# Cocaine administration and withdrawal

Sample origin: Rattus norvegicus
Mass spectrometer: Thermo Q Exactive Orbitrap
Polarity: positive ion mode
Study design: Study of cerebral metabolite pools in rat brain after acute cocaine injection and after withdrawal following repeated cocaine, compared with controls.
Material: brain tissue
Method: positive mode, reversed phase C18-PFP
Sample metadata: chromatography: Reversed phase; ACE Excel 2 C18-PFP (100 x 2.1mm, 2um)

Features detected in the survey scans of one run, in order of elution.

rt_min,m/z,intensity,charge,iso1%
3.10,171.0,1.2e5,-,-
3.10,824.0,1.1e5,1,35
3.11,234.0,2.3e6,1,13
3.11,217.2,1.4e6,1,13
3.11,267.1,3.2e5,1,15
3.11,449.6,2.2e5,1,17
3.11,239.1,2.0e5,1,13
3.11,727.0,1.6e5,-,-
3.11,811.1,1.6e5,1,64
3.11,684.4,3.5e5,1,10
3.11,855.2,3.0e5,1,19
3.11,649.1,1.3e5,1,25
3.11,454.9,1.1e5,1,27
3.12,758.0,1.2e6,-,-
3.12,606.6,5.7e5,-,-
3.12,662.7,3.3e5,1,12
3.12,757.2,1.6e5,-,-
3.13,895.0,2.2e5,-,-
3.13,752.2,1.5e5,-,-
3.14,716.3,3.1e5,-,-
3.15,720.1,2.1e5,-,-
3.18,520.3,3.0e5,1,26
3.18,721.9,4.0e5,-,-
3.18,902.4,2.4e5,-,-
3.18,601.7,1.4e5,1,20
3.20,901.9,2.4e5,-,-
3.21,762.9,1.9e5,1,35
3.21,719.1,4.4e5,-,-
3.21,898.6,4.1e5,-,-
3.21,599.3,1.2e5,1,12
3.23,96.8,2.2e6,-,-
3.23,718.5,1.2e5,-,-
3.23,994.5,1.5e5,-,-
3.23,791.1,1.4e5,-,-
3.26,741.0,2.1e5,-,-
3.26,741.6,1.3e5,-,-
3.26,248.0,1.1e5,-,-
3.28,95.9,3.3e5,-,-
3.28,564.3,2.6e5,1,31
3.28,798.1,2.8e5,-,-
3.30,152.2,3.4e5,-,-
3.30,151.2,1.6e6,-,-
3.31,794.6,3.3e5,-,-
3.31,635.9,1.8e5,1,27
3.31,150.2,1.8e5,-,-
3.32,924.5,1.1e5,-,-
3.36,608.4,1.9e5,1,30
3.36,313.2,1.3e5,-,-
3.36,760.1,1.2e5,1,33
3.38,816.9,1.2e5,-,-
3.38,184.2,1.1e5,-,-
3.38,817.6,1.2e5,-,-
3.39,118.2,2.3e5,-,-
3.41,470.0,4.4e5,1,23
3.41,453.4,3.2e5,1,28
3.41,475.4,1.7e5,1,28
3.42,130.2,1.6e5,-,-
3.44,652.3,1.4e5,1,26
3.46,181.2,7.9e6,-,-
3.46,198.0,7.5e6,-,-
3.46,182.2,2.0e6,1,15
3.46,199.0,2.0e6,1,15
3.46,197.4,1.6e6,-,-
3.46,360.7,7.1e5,-,-
3.46,203.1,7.1e5,-,-
3.46,361.8,3.1e5,1,26
3.46,204.1,2.1e5,-,-
3.46,596.0,1.9e5,-,-
3.46,95.8,1.6e5,-,-
3.46,737.9,1.4e5,-,-
3.46,448.8,1.4e5,1,46
3.46,383.9,1.4e5,1,33
3.46,180.3,1.1e6,-,-
3.46,377.5,7.4e5,-,-
3.46,135.2,3.3e5,-,-
3.46,382.9,2.7e5,-,-
3.46,594.9,2.6e5,-,-
3.46,596.9,2.4e5,1,55
3.46,594.0,1.4e5,-,-
3.52,357.3,2.4e5,1,27
3.52,389.3,1.2e5,-,-
3.53,186.1,1.8e5,-,-
3.56,204.2,1.1e5,-,-
3.57,828.9,1.7e5,-,-
3.59,379.3,2.4e5,1,11
3.65,401.3,3.3e5,-,-
3.65,280.3,2.6e5,1,21
3.65,95.6,1.7e5,-,-
3.68,168.1,2.2e5,-,-
3.69,151.2,1.4e6,1,12
3.69,167.0,6.1e5,-,-
3.69,299.0,6.1e5,-,-
3.69,300.0,3.3e5,1,23
3.69,298.2,2.5e5,-,-
3.69,172.1,1.9e5,-,-
3.69,182.9,1.5e5,-,-
3.69,429.9,1.1e5,-,-
3.69,395.6,1.1e5,1,38
3.70,150.1,5.3e6,-,-
3.70,181.9,4.7e5,-,-
3.70,149.3,3.4e5,-,-
3.70,166.4,1.7e5,-,-
3.71,96.1,3.4e5,-,-
3.71,423.4,2.7e5,1,11
3.72,916.5,1.5e5,1,65
3.72,185.2,1.1e5,-,-
3.73,180.1,6.6e5,-,-
3.73,163.2,2.3e5,-,-
3.76,445.4,2.5e5,-,-
3.77,849.2,1.2e5,1,16
3.78,171.2,2.1e6,1,11
3.78,243.1,3.0e5,1,22
3.78,341.0,1.8e5,1,23
3.80,90.2,1.2e5,-,-
3.81,467.4,3.2e5,-,-
3.85,319.0,7.2e5,-,-
3.85,320.0,3.9e5,1,29
3.85,303.2,1.2e5,1,27
3.85,602.0,1.1e5,-,-
3.85,603.0,4.9e5,-,-
3.85,301.2,4.4e5,-,-
3.85,603.9,4.2e5,1,44
3.85,302.2,3.2e5,-,-
3.85,300.3,1.3e5,-,-
3.86,489.4,2.5e5,-,-
3.86,318.2,1.7e5,-,-
3.90,147.0,1.7e5,-,-
3.90,511.5,2.5e5,1,15
3.91,212.0,2.1e5,-,-
3.94,533.4,2.6e5,1,13
3.95,220.1,1.4e5,1,26
3.98,366.3,1.0e6,1,24
3.98,555.5,3.0e5,1,12
4.02,577.6,2.7e5,1,22
4.06,599.4,1.8e5,1,14
4.06,195.9,2.9e5,-,-
4.08,212.0,5.9e5,-,-
4.08,139.2,3.4e5,1,9
4.08,213.0,2.0e5,1,13
4.08,195.2,2.2e5,-,-
4.08,621.5,1.5e5,1,15
4.10,846.4,2.8e5,-,-
4.10,908.6,2.7e5,1,52
4.10,840.8,1.9e5,1,21
4.10,915.6,1.2e5,1,56
4.11,908.3,2.5e5,-,-
4.11,913.8,1.3e5,1,68
4.12,435.2,1.3e5,1,22
4.12,879.6,1.2e5,1,33
4.13,426.4,1.6e5,1,36
4.13,873.8,1.2e5,-,-
4.14,449.7,1.2e5,1,48
4.14,665.5,1.1e5,1,23
4.17,464.6,1.5e5,-,-
4.17,805.8,1.3e5,1,63
4.17,811.5,1.3e5,1,45
4.17,806.3,1.3e5,-,-
4.17,687.5,1.1e5,1,28
4.20,479.2,1.7e5,-,-
4.20,864.7,1.1e5,1,32
4.20,932.4,3.4e5,1,45
4.20,938.2,1.4e5,1,52
4.22,493.5,1.4e5,-,-
4.23,493.9,2.3e5,-,-
4.25,508.4,1.6e5,-,-
4.25,508.7,1.6e5,-,-
4.27,523.3,2.1e5,-,-
4.28,198.1,1.7e5,-,-
4.30,537.9,2.1e5,-,-
4.31,552.5,2.1e5,1,31
4.33,95.5,1.2e5,-,-
4.33,567.3,2.4e5,-,-
4.35,582.0,2.0e5,-,-
4.35,204.9,1.1e5,-,-
4.35,583.6,1.2e5,1,19
4.37,596.5,1.5e5,1,22
4.38,96.0,3.5e5,-,-
4.39,611.3,1.6e5,-,-
4.41,625.9,1.1e5,-,-
4.46,242.0,1.7e6,1,16
4.46,256.1,2.5e5,-,-
4.46,465.5,1.5e5,1,18
4.47,225.2,7.3e5,-,-
4.47,256.8,1.6e5,1,24
4.49,226.1,9.1e5,-,-
4.49,227.1,3.2e5,1,18
4.49,209.2,3.0e5,-,-
4.49,199.1,3.6e5,1,23
4.53,204.7,1.2e5,-,-
4.61,95.6,2.2e5,-,-
4.69,256.0,4.2e5,1,14
4.69,239.2,1.6e5,1,23
4.71,158.2,5.5e5,1,11
4.73,396.1,1.9e5,1,30
4.77,279.1,1.9e5,1,22
4.81,985.4,1.9e5,-,-
4.81,931.6,1.3e5,1,82
4.82,994.3,2.1e5,1,44
4.82,964.2,1.7e5,-,-
4.82,975.3,1.5e5,1,43
4.82,940.8,1.2e5,1,64
4.82,914.4,1.2e5,-,-
4.83,892.1,1.7e5,-,-
4.83,913.0,1.2e5,-,-
4.83,966.1,1.2e5,1,81
4.85,225.2,4.2e5,1,17
4.90,374.4,1.2e5,-,-
4.95,209.2,4.6e5,1,17
4.95,198.2,1.1e5,-,-
4.97,468.1,2.8e5,1,25
5.02,195.1,1.1e5,-,-
5.04,330.0,1.2e5,-,-
5.05,306.2,5.3e6,1,17
5.05,289.0,8.8e5,1,16
5.05,311.3,4.9e5,1,19
5.06,288.4,2.0e5,-,-
5.06,145.2,1.6e5,-,-
5.06,333.9,1.1e5,-,-
5.08,196.8,1.3e5,-,-
5.09,540.2,3.4e5,1,35
5.09,341.9,2.7e5,1,21
5.09,325.0,1.1e5,-,-
5.10,277.9,1.6e5,-,-
5.11,246.1,1.6e5,1,22
5.12,260.1,1.1e5,1,29
5.12,200.9,1.1e5,-,-
5.14,324.4,9.3e5,1,26
5.14,323.5,2.1e5,-,-
5.16,332.1,2.7e5,1,22
5.16,337.3,1.6e5,1,26
5.17,612.2,1.4e5,1,40
5.21,165.0,1.5e5,-,-
5.22,96.1,1.5e5,-,-
5.23,378.2,1.3e7,1,20
5.23,361.1,3.3e6,1,20
5.23,383.3,1.4e6,1,25
5.23,330.0,2.7e5,1,26
5.23,335.2,1.3e5,1,25
5.23,329.2,1.1e5,-,-
5.24,279.1,2.9e5,1,20
5.25,334.1,1.4e5,-,-
5.27,198.8,2.5e5,-,-
5.30,87.1,4.5e5,-,-
5.30,290.1,1.6e5,1,20
5.30,101.2,1.1e5,-,-
5.31,206.2,1.5e5,1,21
5.35,96.2,1.5e5,-,-
5.36,450.2,1.5e7,1,23
5.36,433.1,4.0e6,1,23
5.36,455.4,3.0e6,1,27
5.36,492.1,1.9e5,1,46
5.36,533.5,1.3e5,-,-
5.36,236.3,1.2e5,-,-
5.37,535.2,1.2e5,1,33
5.45,394.2,1.9e5,1,31
5.45,522.3,1.5e7,1,27
5.45,504.6,3.9e5,-,-
5.45,281.3,2.1e5,-,-
5.45,564.1,2.1e5,1,39
5.45,264.5,1.3e5,1,25
5.46,505.2,3.5e6,1,28
5.46,527.5,3.4e6,1,29
5.46,280.3,1.5e5,-,-
5.46,282.3,1.1e5,-,-
5.47,370.3,2.1e5,1,27
5.49,689.4,1.2e5,-,-
5.50,346.1,1.6e5,1,29
5.53,396.2,3.0e5,1,31
5.53,401.4,1.4e5,1,33
5.54,308.5,1.1e5,-,-
5.55,594.4,1.0e7,1,32
5.55,599.6,2.2e6,1,36
5.55,577.2,1.6e6,1,33
5.55,320.2,1.7e5,1,25
5.55,480.3,1.6e5,1,28
5.55,325.4,1.4e5,1,32
5.55,636.2,1.2e5,1,48
5.55,317.3,1.1e5,-,-
5.55,372.2,3.0e5,1,21
5.55,377.4,1.1e5,-,-
5.57,689.4,1.8e5,-,-
5.61,689.4,2.0e5,-,-
5.62,538.3,1.3e5,1,38
5.63,666.4,4.7e6,1,39
5.63,671.6,1.6e6,1,40
5.63,649.2,4.9e5,1,39
5.63,369.4,2.1e5,-,-
5.63,343.0,1.2e5,-,-
5.63,353.4,1.2e5,1,37
5.64,348.2,1.2e5,1,35
5.68,374.1,6.7e5,1,23
5.68,379.4,2.4e5,-,-
5.68,734.7,1.4e5,1,43
5.68,357.2,1.1e5,-,-
5.69,608.3,1.3e5,1,52
5.69,337.3,1.3e5,1,27
5.72,738.4,9.1e5,1,41
5.72,378.3,2.9e5,-,-
5.72,743.7,1.9e5,1,39
5.73,721.2,1.2e5,1,41
5.80,689.4,1.5e5,-,-
5.80,632.3,1.8e5,1,57
5.80,692.2,1.2e5,1,24
5.81,847.5,2.0e5,1,44
5.82,810.4,2.0e5,1,66
5.82,414.4,1.8e5,-,-
5.83,370.5,1.1e5,-,-
5.83,690.1,7.1e5,1,53
5.83,846.5,4.1e5,-,-
5.83,695.6,1.2e5,1,54
5.84,371.1,1.4e5,1,37
5.85,391.1,2.3e5,1,24
5.85,167.1,1.2e5,1,18
5.85,413.4,1.1e5,-,-
5.86,381.4,2.2e5,1,33
5.86,375.5,1.7e5,-,-
5.86,376.2,6.0e5,1,26
5.86,739.0,2.1e5,1,22
5.86,388.1,1.9e5,1,27
5.86,738.2,1.3e5,-,-
5.86,359.2,1.2e5,1,37
5.93,417.4,6.0e5,1,29
5.93,603.6,1.1e5,-,-
5.94,805.2,1.6e7,-,-
5.94,811.0,9.6e6,1,37
5.94,810.2,1.8e6,-,-
5.94,411.6,9.5e5,1,25
5.94,620.5,4.6e5,1,59
5.94,454.1,3.9e5,1,32
5.94,495.2,1.2e5,-,-
5.95,395.2,9.5e6,1,22
5.95,806.6,5.4e6,-,-
5.95,808.7,4.1e5,-,-
5.95,495.8,1.4e5,1,38
5.95,826.2,1.1e5,-,-
5.95,438.6,1.1e5,-,-
5.95,410.6,3.2e5,-,-
5.95,619.5,1.5e5,-,-
5.96,809.2,2.3e5,-,-
5.96,409.9,1.7e5,-,-
5.96,623.5,1.2e5,1,56
5.96,453.4,1.2e5,-,-
6.01,204.7,1.3e6,-,-
6.01,206.7,8.5e5,-,-
6.01,208.7,4.6e5,1,10
6.01,96.9,3.5e5,-,-
6.01,332.7,2.4e5,-,-
6.01,207.9,2.3e5,-,-
6.01,282.1,1.2e5,-,-
6.02,173.0,1.1e6,-,-
6.02,174.9,6.4e5,-,-
6.02,328.7,5.9e5,-,-
6.02,198.8,5.0e5,1,15
6.02,330.0,2.9e5,-,-
6.02,288.6,2.2e5,-,-
6.02,176.1,1.7e5,-,-
6.02,314.5,1.4e5,-,-
6.02,256.8,2.1e5,-,-
6.03,326.7,5.6e5,-,-
6.03,330.8,4.8e5,1,28
6.03,177.0,3.9e5,-,-
6.03,282.7,3.1e5,-,-
6.03,160.9,3.1e5,-,-
6.03,204.1,2.9e5,-,-
6.03,200.9,2.0e5,1,24
6.03,268.7,1.7e5,1,13
6.03,532.2,1.4e5,-,-
6.04,206.0,2.1e5,-,-
6.07,691.2,2.8e5,1,30
6.07,608.3,1.9e5,-,-
6.08,846.4,4.9e5,1,56
6.08,689.4,1.6e5,-,-
6.08,410.9,1.2e5,-,-
6.09,658.2,1.5e5,1,53
6.18,369.4,2.0e5,1,34
6.20,690.1,6.3e5,-,-
6.20,640.1,1.7e5,1,51
6.23,186.9,3.5e5,-,-
6.23,155.1,1.3e5,-,-
6.25,139.1,3.2e5,1,6
6.25,173.0,2.7e5,-,-
6.25,180.3,2.2e5,-,-
6.25,153.1,1.7e5,-,-
6.25,208.8,1.6e5,-,-
6.25,204.2,1.2e5,-,-
6.26,181.0,5.3e5,-,-
6.26,125.1,1.8e5,-,-
6.26,175.0,1.7e5,-,-
6.26,172.1,1.1e5,-,-
6.26,167.1,1.1e5,-,-
6.28,182.0,4.0e5,-,-
6.29,96.0,1.9e5,-,-
6.30,193.9,1.4e5,-,-
6.30,195.8,2.1e6,1,14
6.30,164.2,1.5e5,-,-
6.34,96.8,1.2e6,-,-
6.36,195.2,2.9e5,-,-
6.43,165.0,2.5e5,-,-
6.43,96.2,1.8e5,-,-
6.53,209.8,2.0e5,-,-
